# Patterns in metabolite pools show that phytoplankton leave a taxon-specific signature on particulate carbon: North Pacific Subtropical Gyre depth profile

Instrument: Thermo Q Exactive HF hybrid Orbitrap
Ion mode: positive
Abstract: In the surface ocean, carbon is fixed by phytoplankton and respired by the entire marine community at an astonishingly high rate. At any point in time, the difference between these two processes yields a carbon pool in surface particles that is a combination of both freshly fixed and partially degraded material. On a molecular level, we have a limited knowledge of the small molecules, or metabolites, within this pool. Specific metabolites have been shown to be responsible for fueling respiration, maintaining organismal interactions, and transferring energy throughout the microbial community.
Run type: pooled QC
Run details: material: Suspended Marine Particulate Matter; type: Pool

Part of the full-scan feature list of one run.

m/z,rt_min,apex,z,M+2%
91.055,0.02,6.3e5,-,-
123.079,0.07,1.1e7,-,-
124.087,0.07,8.1e6,1,-
179.093,0.07,6.2e6,1,-
161.082,0.07,2.2e6,1,-
107.061,0.07,2.0e6,-,-
112.051,0.07,1.5e6,1,-
120.056,0.07,6.4e5,-,-
137.082,0.07,6.0e5,-,-
111.021,0.09,6.4e5,-,-
113.964,0.10,4.4e6,-,-
118.066,0.10,3.5e6,-,-
111.092,0.10,1.6e6,-,-
140.082,0.10,1.1e6,1,-
99.056,0.10,9.5e5,-,-
158.962,0.10,8.1e5,-,-
131.975,0.10,8.0e5,-,-
210.059,0.10,6.8e5,1,-
126.103,0.10,1.4e6,-,-
98.072,0.14,9.5e5,-,-
126.103,0.17,1.4e6,-,-
102.092,0.18,1.0e6,-,-
100.076,0.18,1.0e6,-,-
101.071,0.26,2.2e6,1,-
126.103,0.27,1.6e6,-,-
127.039,0.32,1.7e6,-,-
111.045,0.32,1.6e6,-,-
182.985,0.32,1.3e6,1,-
99.045,0.32,8.1e5,-,-
130.087,0.32,6.3e5,-,-
110.021,0.34,1.4e6,-,-
154.990,0.35,2.3e6,1,1
126.103,0.36,1.7e6,-,-
131.082,0.39,2.8e6,1,-
98.072,0.39,1.1e6,1,-
103.087,0.39,8.2e5,-,-
147.077,0.39,7.5e5,-,-
129.066,0.39,7.3e5,-,-
119.082,0.39,6.8e5,-,-
142.098,0.39,6.6e5,-,-
128.119,0.39,6.2e5,-,-
111.045,0.41,7.8e5,-,-
127.039,0.41,7.2e5,-,-
95.050,0.46,3.5e6,-,-
163.133,0.46,3.2e6,1,-
228.069,0.46,1.9e6,1,4
114.092,0.46,1.2e6,1,-
171.149,0.46,1.2e6,1,-
265.016,0.59,1.1e7,1,27
242.000,0.59,7.1e6,1,26
211.004,0.59,6.3e6,2,-
169.046,0.59,4.1e6,1,15
199.496,0.59,3.1e6,2,-
212.003,0.59,2.6e6,2,-
223.989,0.59,1.7e6,1,27
190.491,0.59,1.6e6,-,-
273.462,0.59,1.3e6,2,-
200.495,0.59,1.3e6,-,-
327.963,0.59,9.6e5,-,-
388.432,0.59,9.3e5,-,-
328.463,0.59,8.3e5,-,-
328.961,0.59,8.1e5,2,-
388.930,0.59,8.1e5,2,-
351.955,0.59,8.0e5,-,-
187.988,0.59,7.6e5,-,-
387.931,0.59,7.5e5,-,-
218.984,0.59,7.1e5,-,-
352.953,0.59,6.5e5,-,-
267.994,0.59,6.2e5,-,-
259.464,0.59,4.3e6,-,-
259.965,0.59,2.4e6,-,-
260.463,0.59,2.3e6,2,-
351.454,0.59,1.1e6,-,-
311.617,0.59,8.9e5,3,-
352.453,0.59,8.8e5,-,-
293.962,0.59,8.3e5,-,-
247.956,0.59,7.9e5,-,-
340.945,0.59,7.4e5,2,-
311.285,0.59,7.4e5,-,-
191.489,0.59,6.5e5,-,-
310.951,0.59,5.9e5,-,-
152.039,0.60,1.2e7,-,-
95.044,0.60,9.7e6,-,-
192.062,0.60,9.1e6,1,14
94.547,0.60,4.3e6,-,-
323.092,0.60,1.3e6,-,-
197.007,0.60,1.3e6,-,-
267.453,0.60,1.2e6,-,-
218.993,0.60,9.8e5,-,-
193.063,0.60,9.7e5,-,-
314.977,0.60,9.1e5,2,-
281.451,0.60,7.2e5,-,-
268.452,0.60,6.4e5,-,-
123.041,0.60,3.3e8,1,15
151.035,0.60,2.4e8,1,14
128.020,0.60,7.3e7,1,15
164.067,0.60,4.9e7,1,16
141.051,0.60,4.5e7,1,16
124.042,0.60,4.2e7,1,5
100.025,0.60,3.8e7,1,20
110.009,0.60,3.4e7,1,11
152.036,0.60,3.1e7,1,6
180.073,0.60,1.5e7,2,-
142.506,0.60,1.5e7,-,-
167.013,0.60,1.2e7,1,-
125.987,0.60,1.1e7,-,-
129.020,0.60,9.1e6,1,4
118.035,0.60,6.8e6,1,17
244.024,0.60,6.0e6,1,13
142.052,0.60,5.7e6,1,-
146.030,0.60,5.1e6,1,11
111.010,0.60,4.1e6,-,-
143.997,0.60,3.9e6,-,-
143.505,0.60,3.7e6,-,-
296.953,0.60,3.1e6,2,-
316.978,0.60,2.9e6,1,29
130.998,0.60,2.8e6,-,-
288.983,0.60,2.6e6,1,29
294.464,0.60,2.4e6,2,-
181.072,0.60,2.3e6,-,-
297.952,0.60,1.9e6,2,-
159.560,0.60,1.7e6,-,-
286.950,0.60,1.5e6,-,-
317.467,0.60,1.4e6,-,-
305.959,0.60,1.4e6,-,-
221.971,0.60,1.4e6,-,-
239.034,0.60,1.4e6,-,-
235.494,0.60,1.4e6,2,-
338.930,0.60,1.3e6,2,-
177.016,0.60,1.2e6,-,-
216.472,0.60,1.2e6,2,-
431.936,0.60,1.1e6,1,44
226.475,0.60,1.1e6,2,-
211.479,0.60,1.1e6,2,-
105.004,0.60,1.1e6,-,-
278.961,0.60,1.1e6,2,-
317.967,0.60,1.0e6,-,-
197.992,0.60,1.0e6,-,-
436.915,0.60,9.9e5,1,44
101.053,0.60,9.9e5,-,-
156.011,0.60,9.8e5,-,-
331.938,0.60,9.6e5,3,-
103.051,0.60,9.1e5,-,-
491.364,0.60,8.8e5,-,-
242.978,0.60,8.3e5,-,-
303.469,0.60,8.2e5,2,-
198.479,0.60,8.1e5,-,-
281.940,0.60,7.8e5,-,-
356.922,0.60,7.6e5,2,-
326.454,0.60,7.2e5,-,-
311.999,0.60,7.2e5,-,-
267.954,0.60,7.0e5,-,-
359.412,0.60,7.0e5,-,-
176.026,0.60,6.9e5,-,-
198.005,0.60,6.8e5,-,-
285.946,0.60,6.6e5,-,-
286.444,0.60,6.5e5,-,-
202.474,0.60,6.5e5,-,-
263.050,0.60,6.1e5,-,-
163.019,0.61,2.2e7,2,-
202.997,0.61,1.9e7,1,13
151.511,0.61,9.6e6,2,-
262.050,0.61,7.5e6,1,11
164.018,0.61,6.5e6,2,-
165.068,0.61,6.5e6,1,8
168.565,0.61,6.2e6,2,-
101.026,0.61,5.3e6,-,-
270.972,0.61,3.8e6,1,28
222.987,0.61,3.6e6,2,-
143.006,0.61,3.5e6,-,-
237.984,0.61,3.3e6,2,-
304.942,0.61,3.2e6,2,-
221.008,0.61,2.8e6,1,13
225.477,0.61,2.7e6,2,-
234.495,0.61,2.6e6,2,-
152.510,0.61,2.5e6,-,-
230.976,0.61,2.3e6,-,-
140.003,0.61,2.1e6,-,-
203.998,0.61,2.0e6,-,-
172.024,0.61,1.7e6,-,-
290.945,0.61,1.7e6,2,-
116.002,0.61,1.6e6,-,-
233.466,0.61,1.5e6,2,-
245.972,0.61,1.5e6,-,-
293.434,0.61,1.4e6,-,-
183.532,0.61,1.4e6,-,-
151.493,0.61,1.3e6,-,-
134.499,0.61,1.3e6,-,-
295.462,0.61,1.2e6,2,-
176.554,0.61,1.2e6,-,-
332.604,0.61,1.1e6,3,-
134.001,0.61,1.1e6,-,-
195.040,0.61,1.1e6,-,-
260.002,0.61,1.1e6,-,-
129.981,0.61,1.1e6,-,-
160.516,0.61,1.1e6,-,-
318.465,0.61,1.1e6,2,-
311.458,0.61,1.0e6,-,-
291.961,0.61,1.0e6,2,-
303.451,0.61,9.8e5,-,-
180.574,0.61,9.7e5,-,-
313.948,0.61,9.6e5,2,-
306.459,0.61,9.6e5,-,-
332.956,0.61,9.6e5,-,-
285.445,0.61,9.5e5,-,-
491.864,0.61,8.8e5,2,-
136.484,0.61,8.5e5,-,-
386.422,0.61,8.1e5,2,-
408.920,0.61,8.1e5,-,-
378.434,0.61,7.9e5,2,-
292.959,0.61,7.8e5,-,-
183.016,0.61,7.6e5,-,-
111.533,0.61,7.6e5,-,-
306.957,0.61,7.6e5,2,-
217.470,0.61,7.4e5,-,-
112.987,0.61,7.3e5,-,-
185.498,0.61,7.2e5,-,-
195.959,0.61,7.0e5,-,-
131.997,0.61,6.7e5,-,-
360.410,0.61,6.6e5,-,-
446.391,0.61,6.5e5,-,-
131.498,0.61,6.5e5,-,-
138.028,0.61,6.4e5,-,-
339.928,0.61,6.2e5,-,-
364.911,0.61,6.2e5,2,-
238.982,0.61,6.1e5,-,-
484.874,0.61,5.9e5,2,-
282.956,0.61,5.9e5,-,-
154.014,0.61,7.3e7,2,-
94.046,0.61,4.3e7,-,-
162.002,0.61,3.3e7,1,3
174.527,0.61,2.9e7,2,-
102.034,0.61,2.9e7,-,-
155.012,0.61,2.1e7,1,-
97.992,0.61,1.9e7,-,-
150.495,0.61,1.2e7,2,-
139.018,0.61,1.1e7,1,-
182.516,0.61,9.4e6,-,-
175.526,0.61,8.7e6,-,-
236.985,0.61,8.0e6,2,-
171.008,0.61,7.1e6,2,-
94.546,0.61,6.6e6,-,-
90.527,0.61,5.9e6,-,-
244.974,0.61,5.7e6,2,-
133.500,0.61,5.1e6,-,-
159.500,0.61,4.5e6,2,-
141.489,0.61,4.2e6,-,-
163.001,0.61,4.1e6,-,-
138.986,0.61,3.7e6,-,-
169.991,0.61,3.4e6,-,-
218.975,0.61,3.3e6,-,-
162.503,0.61,3.1e6,2,-
224.460,0.61,3.0e6,2,-
242.484,0.61,2.9e6,2,-
102.536,0.61,2.2e6,-,-
147.992,0.61,2.2e6,-,-
188.062,0.61,2.0e6,2,-
302.453,0.61,1.8e6,2,-
223.986,0.61,1.8e6,2,-
305.941,0.61,1.7e6,2,-
312.931,0.61,1.7e6,2,-
155.513,0.61,1.6e6,-,-
158.483,0.61,1.4e6,-,-
325.455,0.61,1.3e6,2,-
250.473,0.61,1.3e6,-,-
162.504,0.61,1.2e6,2,-
183.515,0.61,1.2e6,-,-
102.528,0.61,1.2e6,-,-
385.424,0.61,1.0e6,2,-
111.040,0.61,1.0e6,-,-
172.006,0.61,9.8e5,-,-
95.546,0.61,9.3e5,-,-
225.459,0.61,9.2e5,-,-
278.027,0.61,9.1e5,-,-
169.564,0.61,9.1e5,-,-
333.270,0.61,9.0e5,-,-
243.483,0.61,9.0e5,-,-
377.435,0.61,8.8e5,2,-
291.943,0.61,8.8e5,-,-
257.498,0.61,8.7e5,-,-
127.479,0.61,8.6e5,-,-
232.449,0.61,8.0e5,-,-
167.549,0.61,7.9e5,-,-
104.031,0.61,7.8e5,-,-
165.508,0.61,7.3e5,-,-
210.463,0.61,7.3e5,-,-
114.498,0.61,7.1e5,-,-
252.962,0.61,7.1e5,-,-
503.871,0.61,7.0e5,2,-
333.444,0.61,6.9e5,-,-
219.468,0.61,6.9e5,-,-
284.429,0.61,6.7e5,-,-
350.913,0.61,6.6e5,-,-
313.929,0.61,6.5e5,-,-
185.005,0.61,6.1e5,-,-
373.916,0.61,6.0e5,-,-
337.930,0.61,6.0e5,-,-
447.914,0.61,6.0e5,-,-
122.548,0.62,1.9e6,-,-
146.975,0.62,7.7e5,-,-
190.505,0.62,6.7e5,-,-
299.443,0.62,6.6e5,-,-
368.940,0.63,9.0e5,-,-
185.115,0.63,8.6e5,-,-
245.990,0.63,8.1e5,-,-
236.072,0.63,7.4e5,-,-
164.921,0.63,4.7e6,-,-
229.959,0.63,4.4e6,-,-
142.939,0.63,1.7e6,-,-
245.936,0.63,1.7e6,-,-
390.922,0.63,1.3e6,-,-
367.906,0.63,1.1e6,-,-
303.902,0.63,8.2e5,-,-
256.821,0.72,5.0e6,-,-
254.824,0.72,3.7e6,-,-
198.862,0.72,2.5e6,-,-
314.780,0.72,2.3e6,-,-
258.818,0.72,2.3e6,-,-
316.777,0.72,1.5e6,-,-
312.783,0.72,1.4e6,-,-
372.738,0.72,1.4e6,-,-
302.814,0.72,1.4e6,-,-
374.735,0.72,1.2e6,-,-
360.773,0.72,1.2e6,-,-
430.697,0.72,1.0e6,-,-
300.817,0.72,1.0e6,-,-
442.723,0.72,9.8e5,-,-
432.694,0.72,9.1e5,-,-
362.770,0.72,8.6e5,-,-
370.741,0.72,7.9e5,-,-
304.811,0.72,7.8e5,-,-
200.859,0.72,7.5e5,-,-
498.685,0.72,7.3e5,-,-
292.785,0.72,7.1e5,-,-
500.682,0.72,6.7e5,-,-
358.776,0.72,6.0e5,-,-
208.891,0.72,4.9e6,-,-
264.853,0.72,4.1e6,-,-
266.850,0.72,4.1e6,-,-
324.809,0.72,2.8e6,-,-
392.796,0.72,2.6e6,-,-
196.865,0.72,2.4e6,-,-
138.907,0.72,2.3e6,-,-
382.767,0.72,2.2e6,-,-
322.811,0.72,2.0e6,-,-
390.799,0.72,1.9e6,-,-
312.843,0.72,1.8e6,-,-
450.755,0.72,1.6e6,-,-
310.846,0.72,1.6e6,-,-
140.904,0.72,1.5e6,-,-
370.802,0.72,1.5e6,-,-
384.764,0.72,1.3e6,-,-
380.770,0.72,1.3e6,-,-
440.726,0.72,1.2e6,-,-
268.847,0.72,1.2e6,-,-
96.922,0.72,1.2e6,-,-
394.793,0.72,1.2e6,-,-
326.806,0.72,1.2e6,-,-
438.789,0.72,1.1e6,-,-
244.855,0.72,1.0e6,-,-
368.804,0.72,1.0e6,-,-
448.758,0.72,9.6e5,-,-
428.760,0.72,9.5e5,-,-
452.752,0.72,8.9e5,-,-
242.858,0.72,8.9e5,-,-
508.714,0.72,8.7e5,-,-
496.748,0.72,8.0e5,-,-
200.069,0.72,7.8e5,-,-
372.799,0.72,7.4e5,-,-
510.711,0.72,7.4e5,-,-
314.840,0.72,7.0e5,-,-
167.967,0.72,6.8e5,-,-
184.900,0.72,6.4e5,-,-
328.821,0.72,6.4e5,-,-
426.763,0.72,6.3e5,-,-
430.758,0.72,6.2e5,-,-
486.719,0.72,6.1e5,-,-
438.729,0.72,6.1e5,-,-
326.824,0.72,6.0e5,-,-
498.745,0.72,6.0e5,-,-
156.042,0.73,1.9e7,1,7
206.894,0.73,7.5e6,-,-
185.115,0.73,4.9e6,1,-
274.882,0.73,3.3e6,-,-
402.825,0.73,2.6e6,-,-
252.887,0.73,2.5e6,1,73
400.828,0.73,2.5e6,-,-
320.875,0.73,2.4e6,1,78
332.840,0.73,2.2e6,-,-
334.837,0.73,2.2e6,-,-
276.879,0.73,2.2e6,-,-
380.830,0.73,1.6e6,-,-
460.784,0.73,1.5e6,-,-
448.818,0.73,1.4e6,-,-
378.833,0.73,1.3e6,-,-
258.131,0.73,1.3e6,-,-
446.821,0.73,1.3e6,-,-
458.787,0.73,1.2e6,-,-
506.777,0.73,1.1e6,-,-
211.106,0.73,1.1e6,-,-
